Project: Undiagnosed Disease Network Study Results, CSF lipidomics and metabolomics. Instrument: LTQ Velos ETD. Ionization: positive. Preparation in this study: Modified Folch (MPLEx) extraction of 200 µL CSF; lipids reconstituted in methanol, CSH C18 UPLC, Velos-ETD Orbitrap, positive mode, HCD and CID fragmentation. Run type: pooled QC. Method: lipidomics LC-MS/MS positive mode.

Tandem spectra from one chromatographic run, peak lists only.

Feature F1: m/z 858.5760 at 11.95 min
```text
411.2484[6%]
505.2344[50%]
507.1584[42%]
523.2689[8%]
531.4606[8%]
532.2874[10%]
601.4551[18%]
661.6514[13%]
701.1919[7%]
708.7177[7%]
721.5968[31%]
746.8986[10%]
770.1900[11%]
772.9204[14%]
773.5517[24%]
780.5097[12%]
781.6233[47%]
782.5074[10%]
796.6863[7%]
797.9080[9%]
798.6331[28%]
800.1742[21%]
802.6085[27%]
814.3729[19%]
815.3104[14%]
819.9762[18%]
822.7414[11%]
824.5579[13%]
825.6077[9%]
826.5176[20%]
828.4686[20%]
838.1927[8%]
840.5742[44%]
841.7394[9%]
845.3865[9%]
858.5741[100%]
```

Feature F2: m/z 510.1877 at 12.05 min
```text
163.0603[2%]
237.0802[100%]
238.0809[33%]
239.0769[74%]
311.0962[2%]
313.0966[3%]
461.1343[3%]
```

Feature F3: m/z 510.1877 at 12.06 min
```text
237.0674[12%]
238.0655[5%]
239.0802[11%]
313.1241[2%]
461.1122[100%]
461.7328[2%]
478.5458[2%]
```

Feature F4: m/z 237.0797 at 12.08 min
```text
104.0557[22%]
105.1262[6%]
109.1002[8%]
110.9490[3%]
113.1128[3%]
119.1456[3%]
121.0609[3%]
123.1423[6%]
125.1498[2%]
127.0902[3%]
138.1358[13%]
140.1784[3%]
145.1597[2%]
149.1699[2%]
151.1408[2%]
159.1920[7%]
161.1395[5%]
163.0916[6%]
166.1922[3%]
171.1900[3%]
175.1337[3%]
177.1786[18%]
177.9064[1%]
191.0710[6%]
193.2039[4%]
194.2075[2%]
201.0872[12%]
202.2601[3%]
209.1725[7%]
219.0919[100%]
220.0069[10%]
```

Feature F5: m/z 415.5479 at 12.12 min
```text
115.0466[100%]
116.1222[2%]
255.1766[1%]
283.2002[1%]
327.1814[1%]
355.0928[2%]
357.1597[2%]
370.9307[1%]
373.1453[1%]
397.2502[6%]
398.2143[2%]
```

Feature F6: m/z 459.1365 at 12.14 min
```text
123.0421[1%]
149.0453[4%]
163.0611[19%]
181.0724[3%]
221.0852[12%]
237.0802[100%]
239.0961[3%]
255.1214[1%]
267.0009[1%]
281.0524[5%]
285.0108[3%]
297.0453[1%]
299.0620[4%]
345.1623[4%]
346.1661[12%]
347.1684[3%]
355.0713[10%]
401.2251[3%]
402.2284[25%]
403.2329[6%]
```

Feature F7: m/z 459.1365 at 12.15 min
```text
137.0961[1%]
163.1651[5%]
237.0609[100%]
255.1688[1%]
269.1904[1%]
301.2441[2%]
329.0880[2%]
346.2838[1%]
355.2142[2%]
371.3133[2%]
385.3343[1%]
399.1401[4%]
401.1602[7%]
402.2420[29%]
403.2458[14%]
415.3585[1%]
423.2905[1%]
430.7522[4%]
440.4264[2%]
441.3762[8%]
442.2962[3%]
```

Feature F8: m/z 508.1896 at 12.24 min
```text
97.0647[3%]
175.9480[8%]
233.0788[2%]
237.0801[100%]
242.9349[4%]
308.7563[2%]
329.3499[2%]
337.7757[2%]
345.0107[3%]
353.9576[3%]
426.9841[4%]
462.9373[4%]
489.9532[5%]
490.9489[16%]
```

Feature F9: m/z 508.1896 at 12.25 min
```text
123.1401[2%]
137.1523[2%]
227.1783[2%]
237.0651[26%]
254.0389[2%]
298.1422[2%]
310.2539[2%]
311.1608[4%]
322.2551[2%]
358.1510[2%]
394.1289[2%]
408.4487[2%]
418.2660[2%]
420.2640[2%]
421.3929[2%]
423.0027[3%]
434.2110[3%]
445.1645[4%]
446.1738[2%]
447.9999[16%]
449.1627[2%]
450.1517[10%]
459.1094[100%]
463.4968[2%]
464.1288[2%]
464.9932[2%]
466.2864[2%]
467.3819[2%]
471.3436[2%]
472.8983[4%]
484.5405[2%]
487.3360[1%]
489.5745[8%]
490.4164[21%]
491.3393[15%]
499.7957[2%]
```

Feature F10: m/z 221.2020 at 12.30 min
```text
109.1029[2%]
111.1168[1%]
113.0952[1%]
125.1306[1%]
133.0765[1%]
136.0895[1%]
150.1860[1%]
151.0713[1%]
159.1190[2%]
161.1066[3%]
162.0496[1%]
163.1308[4%]
175.1684[5%]
177.1752[2%]
179.2061[2%]
185.1130[1%]
193.0796[3%]
203.1592[21%]
204.1705[2%]
221.1998[100%]
```

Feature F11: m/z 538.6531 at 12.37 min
```text
133.1435[2%]
219.1534[2%]
221.1531[4%]
239.1806[2%]
283.1968[4%]
335.2491[2%]
348.1304[2%]
355.1970[2%]
363.2673[2%]
380.7215[3%]
382.8448[2%]
387.3603[2%]
408.3845[4%]
409.3819[3%]
420.0784[4%]
425.1707[5%]
451.2399[6%]
453.1271[6%]
454.0770[3%]
465.5153[2%]
475.1566[2%]
478.1320[7%]
479.1837[12%]
480.3925[11%]
489.3764[100%]
494.1713[2%]
495.1047[3%]
497.2759[2%]
502.4925[4%]
503.2491[2%]
504.9209[3%]
506.4314[6%]
508.2880[2%]
520.3101[23%]
521.2615[29%]
529.8532[2%]
```

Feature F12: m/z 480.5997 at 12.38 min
```text
105.0700[3%]
107.0724[1%]
122.0969[100%]
123.1034[11%]
162.0921[1%]
167.9941[1%]
180.1249[42%]
181.1286[1%]
```

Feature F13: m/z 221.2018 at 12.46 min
```text
73.0074[3%]
123.1256[5%]
125.1322[5%]
133.1638[10%]
147.0677[3%]
149.1662[5%]
153.1830[4%]
157.1482[3%]
162.0788[4%]
164.1456[4%]
165.1528[7%]
173.1229[4%]
179.1530[14%]
189.2185[5%]
193.1183[12%]
203.2373[100%]
204.2528[6%]
```

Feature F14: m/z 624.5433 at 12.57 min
```text
133.0092[6%]
177.1250[6%]
221.1306[6%]
229.0976[2%]
239.2005[2%]
265.2375[2%]
273.1921[9%]
283.2019[3%]
309.2401[2%]
327.2157[53%]
379.4358[2%]
423.3767[2%]
467.3494[100%]
606.5425[3%]
607.5612[21%]
```

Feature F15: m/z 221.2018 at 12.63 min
```text
95.0822[1%]
121.0393[1%]
123.1302[1%]
125.0307[1%]
135.1491[1%]
136.0736[1%]
139.1553[1%]
149.1378[1%]
161.1025[3%]
162.1895[2%]
163.1536[3%]
165.1272[5%]
177.0668[2%]
179.2046[3%]
185.1333[1%]
193.1443[2%]
203.1620[22%]
204.1664[5%]
221.2042[100%]
```

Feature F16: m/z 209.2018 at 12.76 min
```text
83.0957[3%]
99.0407[2%]
109.1118[2%]
113.0780[5%]
123.1308[5%]
125.1557[3%]
126.1200[2%]
133.1166[3%]
138.0692[2%]
149.0232[34%]
152.1244[27%]
153.0700[11%]
163.1976[7%]
164.1910[2%]
165.1448[4%]
167.0584[37%]
173.1375[3%]
177.1843[4%]
191.0760[100%]
192.1672[20%]
206.2359[1%]
```

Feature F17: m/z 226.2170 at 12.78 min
```text
86.0791[54%]
87.1232[3%]
100.1189[78%]
113.1122[2%]
124.0265[3%]
126.0238[3%]
127.1167[3%]
128.1358[4%]
129.0610[2%]
137.1355[3%]
141.1470[43%]
152.1964[6%]
155.1325[7%]
165.1447[4%]
166.1317[63%]
167.2004[100%]
169.1598[4%]
170.0937[5%]
171.1611[2%]
179.0286[3%]
180.0779[3%]
184.1348[14%]
190.1091[3%]
191.1202[2%]
192.1963[5%]
194.2351[2%]
198.1629[3%]
208.0671[60%]
209.1572[31%]
```

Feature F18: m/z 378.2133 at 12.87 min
```text
99.0443[100%]
99.0663[40%]
102.0785[47%]
108.1023[47%]
113.0574[41%]
115.0752[58%]
288.9358[48%]
296.3300[53%]
318.2135[60%]
367.0565[55%]
369.2323[46%]
373.7538[46%]
```

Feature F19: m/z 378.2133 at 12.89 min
```text
99.0936[26%]
101.0862[10%]
111.1213[15%]
113.0558[12%]
115.0925[24%]
117.0767[10%]
123.0894[20%]
141.1431[13%]
156.9313[12%]
181.0547[10%]
191.2426[13%]
195.1362[17%]
210.0476[8%]
229.0247[9%]
246.1935[18%]
248.0881[34%]
262.0894[13%]
272.1551[8%]
290.2044[12%]
293.0984[8%]
294.1127[18%]
297.1557[7%]
315.1139[15%]
318.1638[22%]
318.9824[11%]
320.2206[14%]
322.1425[8%]
324.7900[13%]
329.9803[14%]
332.2086[27%]
334.2609[14%]
336.9369[17%]
342.2106[23%]
342.9888[21%]
360.2473[100%]
361.2138[63%]
```

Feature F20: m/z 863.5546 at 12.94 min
```text
219.1741[3%]
311.2579[4%]
437.2997[3%]
474.2157[13%]
475.3616[4%]
488.2754[4%]
501.2112[5%]
505.3627[4%]
509.2159[8%]
510.3322[15%]
531.3665[5%]
563.4506[7%]
564.2277[100%]
564.8474[6%]
571.0560[3%]
601.3368[4%]
661.4540[5%]
677.6596[5%]
690.7185[4%]
731.6888[5%]
733.4609[5%]
742.6641[3%]
749.7521[4%]
775.7307[4%]
778.5307[26%]
782.6748[5%]
800.4521[6%]
803.5500[14%]
804.7518[8%]
805.4541[5%]
823.8556[4%]
831.6937[4%]
833.6874[5%]
838.1093[3%]
845.5600[18%]
846.7490[10%]
```

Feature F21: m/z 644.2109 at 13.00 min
```text
223.0373[7%]
224.0902[3%]
225.0908[5%]
355.1787[5%]
356.0202[4%]
357.0864[9%]
371.1238[12%]
372.1111[9%]
373.0788[21%]
445.2711[2%]
446.1672[4%]
447.2278[13%]
459.3224[2%]
559.1082[1%]
579.1480[3%]
581.2592[2%]
585.4453[1%]
593.4172[5%]
595.0779[100%]
609.1700[15%]
625.7314[2%]
626.6385[4%]
627.5408[7%]
```

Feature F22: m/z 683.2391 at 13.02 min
```text
249.1756[12%]
355.2847[13%]
381.2946[13%]
383.1472[14%]
416.1653[19%]
423.2235[18%]
439.2124[15%]
453.1673[15%]
467.3493[13%]
481.0634[12%]
483.3825[20%]
523.3528[16%]
525.5128[19%]
535.3537[12%]
537.3403[18%]
551.2744[13%]
552.8550[34%]
553.4824[25%]
588.7765[15%]
595.4012[21%]
598.1134[44%]
599.1079[20%]
607.5208[38%]
609.4048[16%]
622.4997[14%]
623.4654[100%]
624.6259[14%]
625.3118[74%]
627.4958[79%]
639.4519[16%]
647.3404[19%]
648.5686[15%]
664.6838[23%]
665.5568[98%]
666.5582[17%]
674.4342[61%]
```

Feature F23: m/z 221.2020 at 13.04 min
```text
111.0655[4%]
113.0502[5%]
125.1409[8%]
133.1745[4%]
135.1811[4%]
136.1824[5%]
137.1131[4%]
147.1461[3%]
149.1754[5%]
159.2005[4%]
161.1346[15%]
163.1519[10%]
165.1548[13%]
173.0981[4%]
175.1451[22%]
177.1334[4%]
179.1801[15%]
192.9651[10%]
203.0912[100%]
204.2175[10%]
```

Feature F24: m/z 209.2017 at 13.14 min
```text
100.1400[11%]
109.1084[2%]
111.0652[3%]
121.1520[7%]
123.1391[3%]
124.1047[11%]
125.1391[7%]
139.1668[21%]
149.0545[52%]
163.2128[9%]
167.1295[35%]
173.1266[5%]
177.1111[1%]
181.2051[3%]
191.1233[100%]
192.1866[26%]
206.1794[2%]
```

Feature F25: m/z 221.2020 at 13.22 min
```text
107.1344[3%]
113.1110[3%]
123.0667[3%]
125.0150[5%]
133.1434[10%]
135.0605[4%]
151.1924[4%]
159.1920[5%]
161.1658[23%]
162.1234[5%]
163.1688[22%]
165.1728[3%]
175.1614[15%]
179.2274[18%]
203.1593[100%]
204.1281[17%]
```

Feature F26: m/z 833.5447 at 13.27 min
```text
91.1019[4%]
184.0730[8%]
243.0488[4%]
265.1495[12%]
280.9738[49%]
283.2278[45%]
298.9942[100%]
309.2144[6%]
321.1282[4%]
327.2905[49%]
340.9947[11%]
355.0139[7%]
379.1571[4%]
386.2648[4%]
401.1430[8%]
419.1458[6%]
436.4857[5%]
445.2044[10%]
463.2136[7%]
489.1572[26%]
505.2343[10%]
507.1694[15%]
533.2192[15%]
535.4745[40%]
551.2284[10%]
559.5143[4%]
563.1990[8%]
581.2064[30%]
591.4303[10%]
607.2580[9%]
621.0900[4%]
625.2638[26%]
675.0015[4%]
689.4088[71%]
690.2109[4%]
815.4474[10%]
```

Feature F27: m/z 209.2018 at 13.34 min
```text
107.0888[2%]
109.1316[2%]
113.1431[15%]
124.1012[10%]
125.1221[2%]
137.0950[2%]
138.1351[3%]
139.1255[18%]
149.1208[37%]
153.1865[10%]
163.1521[10%]
167.0276[29%]
168.1447[2%]
173.1797[7%]
177.1452[3%]
179.2162[1%]
181.1177[6%]
182.2063[36%]
191.1001[100%]
192.1694[18%]
```

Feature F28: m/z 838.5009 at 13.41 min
```text
241.1791[6%]
270.1418[9%]
286.9803[2%]
370.0576[7%]
382.1959[22%]
398.0870[3%]
402.1772[5%]
481.2494[3%]
509.2086[8%]
544.3023[2%]
561.2379[97%]
561.9615[2%]
588.3042[20%]
600.3188[50%]
601.3339[100%]
602.3149[15%]
604.3453[2%]
617.5968[3%]
618.3678[4%]
620.2866[32%]
724.4182[3%]
726.2976[2%]
753.2141[5%]
763.3372[7%]
764.3690[14%]
779.6963[4%]
780.7244[4%]
781.4469[3%]
782.4443[24%]
792.4583[4%]
794.4993[3%]
805.5077[24%]
810.5464[9%]
820.4546[19%]
821.4787[3%]
838.4994[67%]
```

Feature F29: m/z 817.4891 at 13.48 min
```text
203.0355[1%]
264.9745[2%]
283.0029[100%]
535.5114[29%]
547.2676[2%]
557.5237[26%]
575.5280[5%]
609.3709[1%]
799.5474[3%]
817.4800[11%]
```

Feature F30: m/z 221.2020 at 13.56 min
```text
113.0875[6%]
123.1458[3%]
125.0732[3%]
127.1040[3%]
133.1480[4%]
135.1425[4%]
149.0438[9%]
151.1576[3%]
159.1756[5%]
161.1890[17%]
162.0956[4%]
163.1413[16%]
164.1486[4%]
165.0882[8%]
175.1688[16%]
179.1699[19%]
203.1531[100%]
204.0910[19%]
206.1672[3%]
```

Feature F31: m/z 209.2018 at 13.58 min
```text
69.0117[1%]
113.1502[7%]
124.0410[16%]
133.0905[2%]
139.0920[30%]
149.1063[37%]
150.1473[2%]
151.0415[13%]
152.1252[32%]
166.0782[2%]
167.0893[31%]
177.1347[3%]
181.0742[4%]
182.2176[30%]
189.9642[2%]
191.1357[100%]
192.2217[15%]
```

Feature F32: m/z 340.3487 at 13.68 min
```text
114.1206[2%]
135.1745[2%]
139.1619[2%]
164.2085[3%]
165.1606[2%]
166.1414[2%]
167.1969[2%]
171.2017[3%]
185.2348[3%]
199.2563[3%]
213.2664[3%]
241.2618[5%]
255.3217[3%]
269.3063[3%]
283.3455[3%]
284.3032[3%]
303.3626[4%]
304.3784[44%]
305.3694[50%]
323.3729[100%]
```

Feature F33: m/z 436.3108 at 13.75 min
```text
98.9756[4%]
376.2902[100%]
394.3009[20%]
436.3118[88%]
```

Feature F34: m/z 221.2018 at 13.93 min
```text
81.1077[1%]
113.1422[1%]
121.1472[2%]
125.1304[1%]
137.1792[1%]
162.1665[1%]
163.1709[2%]
164.1740[2%]
175.1541[3%]
177.1867[1%]
191.2060[1%]
193.2088[2%]
203.1264[15%]
204.2122[3%]
221.2038[100%]
```

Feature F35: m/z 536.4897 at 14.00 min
```text
133.0370[5%]
177.1156[1%]
221.2297[2%]
239.1564[39%]
273.2558[4%]
379.2873[100%]
379.9937[2%]
517.8697[1%]
519.4050[44%]
527.5268[1%]
```

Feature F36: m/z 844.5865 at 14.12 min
```text
219.1231[8%]
364.1064[7%]
369.2700[8%]
408.3922[40%]
413.4406[9%]
459.3640[7%]
479.1027[9%]
538.4244[8%]
582.2256[16%]
626.3837[22%]
636.7455[8%]
644.3851[12%]
654.5337[13%]
669.5599[12%]
674.1772[7%]
686.6433[8%]
703.4229[10%]
730.5448[7%]
732.5382[16%]
750.2760[8%]
759.4023[8%]
760.2532[18%]
762.2849[7%]
767.3519[9%]
768.5135[7%]
782.1091[18%]
784.6880[13%]
788.4370[100%]
800.1906[14%]
809.7626[13%]
812.5953[7%]
819.2560[36%]
822.1983[8%]
826.6606[57%]
827.9813[15%]
835.5375[16%]
```

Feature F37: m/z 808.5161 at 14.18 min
```text
241.1674[1%]
370.2206[7%]
371.2206[6%]
372.2268[1%]
588.4031[7%]
589.3895[20%]
590.3756[11%]
808.5052[100%]
```

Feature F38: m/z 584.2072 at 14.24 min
```text
237.0865[15%]
238.0918[7%]
239.0883[11%]
311.1227[1%]
313.2054[2%]
371.1097[2%]
372.1450[1%]
373.1671[5%]
533.5237[3%]
534.3499[11%]
535.1790[100%]
```

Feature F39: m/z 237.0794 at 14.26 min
```text
104.0686[41%]
105.0803[5%]
109.0890[5%]
113.0649[5%]
123.1512[8%]
125.0859[4%]
159.1051[4%]
161.1520[5%]
179.1961[33%]
181.1210[4%]
191.2375[8%]
193.2267[7%]
195.2061[10%]
201.1645[15%]
209.1926[6%]
218.2372[11%]
219.1691[100%]
220.2007[9%]
```

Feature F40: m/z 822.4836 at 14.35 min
```text
257.2362[4%]
370.0901[4%]
386.1659[10%]
459.1936[4%]
548.3386[7%]
586.4144[4%]
588.3099[9%]
604.3226[100%]
642.5669[3%]
650.5864[4%]
694.6456[2%]
722.2560[3%]
737.2464[8%]
759.4119[3%]
762.5710[3%]
763.5860[4%]
764.5841[5%]
766.4451[71%]
776.6340[5%]
778.4385[7%]
786.1504[4%]
792.3954[3%]
794.6658[20%]
803.9106[4%]
804.7902[13%]
805.6190[6%]
```
